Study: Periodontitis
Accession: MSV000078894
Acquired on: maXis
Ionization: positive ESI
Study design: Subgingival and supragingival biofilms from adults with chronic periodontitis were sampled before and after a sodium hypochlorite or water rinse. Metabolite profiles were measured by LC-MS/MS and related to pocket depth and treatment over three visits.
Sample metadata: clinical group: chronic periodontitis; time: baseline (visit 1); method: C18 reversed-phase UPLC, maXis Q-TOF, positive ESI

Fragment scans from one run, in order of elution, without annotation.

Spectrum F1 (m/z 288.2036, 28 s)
major [above 50% of base peak]: [288.203]
moderate [15-50%]: [154.081]
minor [below 15%]: [101.007 / 166.119 / 175.120 / 213.157 / 220.027 / 240.937 / 263.911 / 269.939 / 271.173 / 272.175 / 280.976 / 286.129]

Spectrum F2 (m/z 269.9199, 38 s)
major [above 50% of base peak]: [152.056]
minor [below 15%]: [110.071 / 152.952 / 199.966 / 212.918 / 217.160 / 221.934 / 230.935 / 240.931 / 251.169 / 254.959 / 255.913 / 263.128 / 267.985]

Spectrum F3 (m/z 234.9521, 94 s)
major [above 50% of base peak]: [234.952]
moderate [15-50%]: [198.927 / 216.937]
minor [below 15%]: [169.939 / 185.927 / 194.945 / 195.913 / 199.930 / 201.921 / 204.944 / 205.118 / 213.920 / 218.944 / 222.941]

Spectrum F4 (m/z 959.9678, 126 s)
major [above 50% of base peak]: [959.967]
minor [below 15%]: [769.356 / 797.583 / 836.559 / 839.253 / 849.580]

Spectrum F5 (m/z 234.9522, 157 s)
major [above 50% of base peak]: [234.951]
moderate [15-50%]: [198.932 / 200.934 / 216.940]
minor [below 15%]: [115.972 / 150.961 / 174.990 / 180.919 / 183.917 / 195.920 / 211.958 / 213.920 / 218.926 / 230.926]

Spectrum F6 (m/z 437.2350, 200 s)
major [above 50% of base peak]: [437.235]
moderate [15-50%]: [120.079 / 390.851]
minor [below 15%]: [187.106 / 351.867 / 368.891 / 370.870 / 375.352 / 381.684 / 395.843 / 396.842 / 396.882 / 414.883 / 416.161]

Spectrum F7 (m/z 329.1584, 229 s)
major [above 50% of base peak]: [329.159]
moderate [15-50%]: [144.081]
minor [below 15%]: [145.085 / 154.066 / 171.095 / 212.921 / 227.884 / 237.877 / 245.894 / 260.918 / 263.906 / 283.890 / 290.896 / 308.907]

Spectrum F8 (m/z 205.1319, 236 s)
major [above 50% of base peak]: [178.120 / 205.130]
moderate [15-50%]: [138.961 / 174.984 / 184.970]
minor [below 15%]: [152.951 / 163.965 / 164.928 / 164.978 / 166.958 / 173.986 / 179.125 / 180.986 / 198.939]

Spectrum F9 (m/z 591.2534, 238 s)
major [above 50% of base peak]: [409.109]
moderate [15-50%]: [205.132 / 410.116 / 427.119]
minor [below 15%]: [379.853 / 411.106 / 454.436 / 463.126 / 505.761 / 506.799 / 517.049 / 526.440 / 548.265 / 566.801]

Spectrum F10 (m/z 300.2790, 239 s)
major [above 50% of base peak]: [300.278]
moderate [15-50%]: [140.144]
minor [below 15%]: [158.934 / 204.938 / 212.917 / 235.166 / 248.942 / 258.932 / 263.727 / 266.953 / 267.915 / 276.932 / 279.093 / 283.104]

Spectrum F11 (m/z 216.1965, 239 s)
major [above 50% of base peak]: [216.197]
moderate [15-50%]: [191.940]
minor [below 15%]: [131.004 / 145.110 / 156.917 / 163.151 / 182.934 / 186.924 / 192.939 / 193.949 / 200.942 / 201.946 / 202.947 / 203.949]

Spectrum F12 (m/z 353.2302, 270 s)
major [above 50% of base peak]: [353.230]
moderate [15-50%]: [230.930 / 290.898]
minor [below 15%]: [212.920 / 218.896 / 248.941 / 260.924 / 272.887 / 282.918 / 298.914 / 308.908 / 318.892 / 320.885 / 332.390]

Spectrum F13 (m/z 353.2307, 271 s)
major [above 50% of base peak]: [353.231]
moderate [15-50%]: [194.912 / 212.916]
minor [below 15%]: [230.929 / 236.914 / 264.901 / 269.133 / 276.937 / 282.908 / 300.917 / 308.913 / 320.929 / 329.895 / 331.218]

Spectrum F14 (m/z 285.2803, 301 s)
major [above 50% of base peak]: [234.950 / 260.916 / 269.917]
moderate [15-50%]: [106.086 / 136.933 / 210.929 / 215.897 / 242.919 / 244.939 / 251.917 / 261.913 / 270.949 / 276.256 / 285.282]

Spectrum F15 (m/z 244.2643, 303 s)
major [above 50% of base peak]: [244.264]
moderate [15-50%]: [230.930]
minor [below 15%]: [152.952 / 164.934 / 176.903 / 183.900 / 185.904 / 194.905 / 201.926 / 203.912 / 212.915 / 223.928 / 231.927 / 239.933]

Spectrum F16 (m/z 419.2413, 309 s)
major [above 50% of base peak]: [419.242]
minor [below 15%]: [282.892 / 284.881 / 295.192 / 306.895 / 318.880 / 327.326 / 331.954 / 335.805 / 338.889 / 341.232 / 361.870 / 369.378 / 405.214]

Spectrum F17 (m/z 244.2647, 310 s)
major [above 50% of base peak]: [244.263]
minor [below 15%]: [161.135 / 176.895 / 196.924 / 209.933 / 212.919 / 221.925 / 222.008 / 226.243 / 230.932 / 234.951 / 239.935 / 241.059 / 241.937]

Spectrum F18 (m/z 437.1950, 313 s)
major [above 50% of base peak]: [437.192]
minor [below 15%]: [314.853 / 315.846 / 330.837 / 332.865 / 342.855 / 349.140 / 350.873 / 351.874 / 357.876 / 368.884 / 378.869 / 379.873 / 435.219]

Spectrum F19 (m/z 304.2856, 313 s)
major [above 50% of base peak]: [304.284]
moderate [15-50%]: [256.266]
minor [below 15%]: [215.888 / 231.902 / 232.937 / 233.907 / 247.904 / 256.050 / 257.267 / 257.931 / 272.740 / 282.927 / 283.922 / 290.895]

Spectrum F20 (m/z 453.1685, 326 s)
major [above 50% of base peak]: [453.166]
minor [below 15%]: [52.069 / 293.885 / 307.870 / 336.872 / 348.200 / 366.873 / 379.779 / 390.871 / 391.180 / 412.142 / 414.845 / 416.857 / 432.878]

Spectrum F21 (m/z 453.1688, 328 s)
major [above 50% of base peak]: [453.169]
minor [below 15%]: [146.999 / 237.969 / 282.285 / 323.224 / 341.239 / 362.377 / 398.846 / 401.832 / 415.509 / 428.850 / 442.012 / 444.831 / 450.874]

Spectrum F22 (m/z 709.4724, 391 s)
major [above 50% of base peak]: [709.474]
minor [below 15%]: [606.077 / 641.206 / 644.762 / 672.717 / 684.078]

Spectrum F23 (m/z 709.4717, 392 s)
major [above 50% of base peak]: [709.470]
minor [below 15%]: [550.787 / 559.753 / 598.025 / 598.735 / 628.725]

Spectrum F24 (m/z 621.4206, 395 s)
major [above 50% of base peak]: [621.417]
minor [below 15%]: [429.368 / 429.852 / 435.090 / 464.874 / 473.782 / 489.709 / 494.186 / 513.532 / 516.099 / 518.279 / 520.450 / 524.833 / 542.955]

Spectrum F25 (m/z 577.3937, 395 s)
major [above 50% of base peak]: [577.393]
minor [below 15%]: [111.096 / 430.807 / 487.735 / 515.774 / 525.284]

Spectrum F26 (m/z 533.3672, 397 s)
major [above 50% of base peak]: [533.366]
minor [below 15%]: [194.113 / 305.124 / 408.834 / 422.951 / 429.860 / 430.324 / 438.974 / 453.829 / 462.320 / 462.812 / 486.462 / 509.784 / 512.822]

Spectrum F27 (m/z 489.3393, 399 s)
major [above 50% of base peak]: [489.338]
moderate [15-50%]: [314.856 / 332.867 / 350.872 / 368.885 / 374.820 / 392.827 / 410.843 / 428.852 / 446.861 / 464.870]
minor [below 15%]: [419.173 / 447.860 / 448.859]

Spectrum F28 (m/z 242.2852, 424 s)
major [above 50% of base peak]: [242.285]
minor [below 15%]: [136.945 / 203.906 / 212.916 / 221.926 / 222.928 / 228.924 / 230.931 / 234.957 / 239.932]

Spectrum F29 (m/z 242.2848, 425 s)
major [above 50% of base peak]: [242.285]
minor [below 15%]: [155.927 / 173.970 / 177.914 / 182.945 / 183.950 / 184.945 / 185.902 / 190.997 / 194.908 / 203.922 / 223.929 / 230.929 / 239.938]

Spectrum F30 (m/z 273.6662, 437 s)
major [above 50% of base peak]: [234.952]
moderate [15-50%]: [104.107 / 198.933 / 216.940 / 252.965 / 257.968]
minor [below 15%]: [136.929 / 180.952 / 184.071 / 192.951 / 194.905 / 213.920 / 252.916 / 269.917]
